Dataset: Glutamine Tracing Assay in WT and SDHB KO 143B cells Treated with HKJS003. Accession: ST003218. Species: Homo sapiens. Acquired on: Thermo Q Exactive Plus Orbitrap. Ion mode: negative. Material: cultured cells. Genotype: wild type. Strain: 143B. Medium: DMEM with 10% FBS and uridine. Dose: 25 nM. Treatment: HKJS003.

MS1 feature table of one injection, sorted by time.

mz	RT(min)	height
271.095	8.84	5.7e4
231.089	8.84	5.4e4
357.108	8.84	5.1e4
343.091	8.85	1.6e5
135.030	8.87	2.4e5
94.003	8.87	2.3e5
76.003	8.87	2.1e5
115.014	8.87	1.8e5
174.088	8.87	1.7e5
131.082	8.87	1.7e5
98.035	8.87	1.7e5
142.050	8.87	1.5e5
104.024	8.87	1.4e5
218.035	8.87	1.2e5
203.057	8.87	1.2e5
111.008	8.87	1.0e5
188.093	8.87	1.0e5
155.045	8.87	8.3e4
84.019	8.87	8.2e4
207.088	8.87	7.7e4
99.044	8.87	7.3e4
187.081	8.87	7.0e4
164.065	8.87	6.8e4
141.066	8.87	6.8e4
167.057	8.87	6.8e4
80.010	8.87	6.3e4
242.080	8.87	5.6e4
134.054	8.87	5.2e4
137.071	8.87	5.1e4
300.049	8.89	2.4e5
91.043	8.89	2.1e5
427.126	8.89	1.2e5
118.013	8.89	9.3e4
217.083	8.89	8.4e4
79.029	8.89	8.2e4
115.050	8.89	8.1e4
98.973	8.89	7.7e4
98.966	8.89	6.8e4
112.998	8.89	6.6e4
272.054	8.89	6.4e4
139.044	8.89	5.4e4
411.131	8.89	5.6e4
115.003	8.91	3.2e5
119.016	8.91	2.8e5
548.192	8.91	1.8e5
90.040	8.91	1.3e5
301.046	8.91	1.1e5
365.125	8.91	6.3e4
90.046	8.94	2.6e5
117.020	8.94	1.9e5
176.057	8.94	1.2e5
115.029	8.94	9.6e4
215.093	8.94	8.4e4
190.062	8.94	8.0e4
222.078	8.94	7.5e4
449.108	8.94	7.0e4
117.045	8.94	6.4e4
95.060	8.94	5.3e4
132.019	8.96	1.4e5
242.944	8.96	6.4e4
118.950	8.99	6.5e4
127.039	8.99	5.5e4
122.071	9.01	6.5e4
126.019	9.01	6.5e4
140.071	9.01	6.1e4
247.094	9.01	7.1e4
191.019	9.03	1.9e5
259.023	9.03	1.7e5
175.024	9.03	1.6e5
107.052	9.03	1.4e5
233.078	9.03	9.4e4
169.086	9.03	7.9e4
229.012	9.03	6.3e4
83.013	9.03	6.3e4
256.020	9.04	8.9e4
182.996	9.06	1.6e5
137.046	9.06	1.2e5
129.031	9.06	1.2e5
170.996	9.06	8.7e4
141.030	9.06	8.2e4
79.029	9.06	8.0e4
111.044	9.06	6.9e4
98.966	9.06	6.7e4
333.998	9.06	5.3e4
415.077	9.06	5.4e4
314.042	9.08	9.5e4
789.142	9.08	9.1e4
154.050	9.08	9.0e4
108.032	9.08	6.7e4
323.029	9.09	1.5e5
393.095	9.09	6.2e4
151.042	9.11	3.0e5
149.036	9.11	2.8e5
232.010	9.11	1.0e5
169.123	9.11	5.2e4
606.024	9.11	1.5e5
606.126	9.13	1.5e5
304.035	9.13	1.1e5
192.017	9.13	9.0e4
76.038	9.13	8.8e4
606.141	9.13	6.1e4
99.008	9.13	6.1e4
811.123	9.13	5.8e4
137.071	9.13	5.4e4
684.052	9.15	1.0e5
706.001	9.15	8.0e4
685.051	9.15	7.5e4
496.186	9.16	6.7e4
322.045	9.18	8.5e4
176.057	9.18	8.0e4
707.000	9.18	7.8e4
164.115	9.18	7.1e4
481.167	9.18	3.0e5
509.198	9.18	1.4e5
467.151	9.18	1.2e5
273.038	9.18	9.1e4
630.059	9.18	6.9e4
136.990	9.20	1.3e5
303.535	9.20	1.2e5
495.183	9.21	2.4e5
269.916	9.23	3.0e5
629.056	9.23	2.5e5
203.068	9.23	1.5e5
266.922	9.23	1.5e5
178.884	9.23	1.2e5
380.945	9.23	7.8e4
180.899	9.23	7.0e4
357.000	9.23	6.3e4
346.893	9.23	2.5e5
614.137	9.23	2.5e5
258.038	9.23	2.3e5
286.927	9.23	1.0e5
613.140	9.23	8.4e4
246.968	9.25	2.9e5
270.914	9.25	1.0e5
399.010	9.25	1.0e5
136.891	9.25	9.1e4
174.946	9.25	9.0e4
228.957	9.25	7.9e4
179.891	9.25	6.3e4
136.039	9.25	5.6e4
117.020	9.27	1.6e5
107.036	9.27	1.5e5
320.029	9.27	1.4e5
328.937	9.27	1.3e5
170.046	9.27	1.0e5
188.093	9.27	9.3e4
180.077	9.27	8.8e4
185.046	9.27	8.7e4
215.093	9.27	8.7e4
259.064	9.27	8.1e4
324.946	9.27	7.8e4
141.066	9.27	7.8e4
190.972	9.27	7.5e4
218.104	9.27	7.2e4
197.083	9.27	7.0e4
147.055	9.27	6.9e4
199.098	9.27	6.5e4
108.032	9.27	6.4e4
201.089	9.27	6.4e4
117.045	9.27	6.0e4
226.109	9.27	5.9e4
476.075	9.28	5.6e4
100.932	9.30	8.4e4
445.123	9.30	8.1e4
129.031	9.30	6.9e4
189.041	9.30	5.8e4
247.950	9.30	5.7e4
87.019	9.30	5.7e4
123.030	9.30	5.4e4
249.956	9.30	3.1e5
244.939	9.30	9.3e4
371.899	9.30	7.4e4
204.963	9.32	2.1e5
370.899	9.32	7.5e4
349.993	9.32	6.3e4
239.017	9.33	8.5e4
375.901	9.33	5.6e4
172.012	9.35	1.7e5
373.899	9.35	1.3e5
152.034	9.35	1.2e5
200.949	9.35	7.7e4
166.995	9.35	7.1e4
230.015	9.35	5.3e4
372.899	9.35	5.2e4
232.953	9.37	1.5e5
367.900	9.37	8.2e4
260.089	9.37	6.5e4
212.005	9.37	6.1e4
375.051	9.37	5.6e4
83.013	9.37	5.6e4
262.131	9.37	5.5e4
112.998	9.37	5.3e4
297.107	9.39	2.7e5
257.115	9.39	1.6e5
278.135	9.39	1.5e5
302.124	9.39	1.2e5
233.078	9.39	1.1e5
155.070	9.39	7.9e4
129.031	9.39	7.2e4
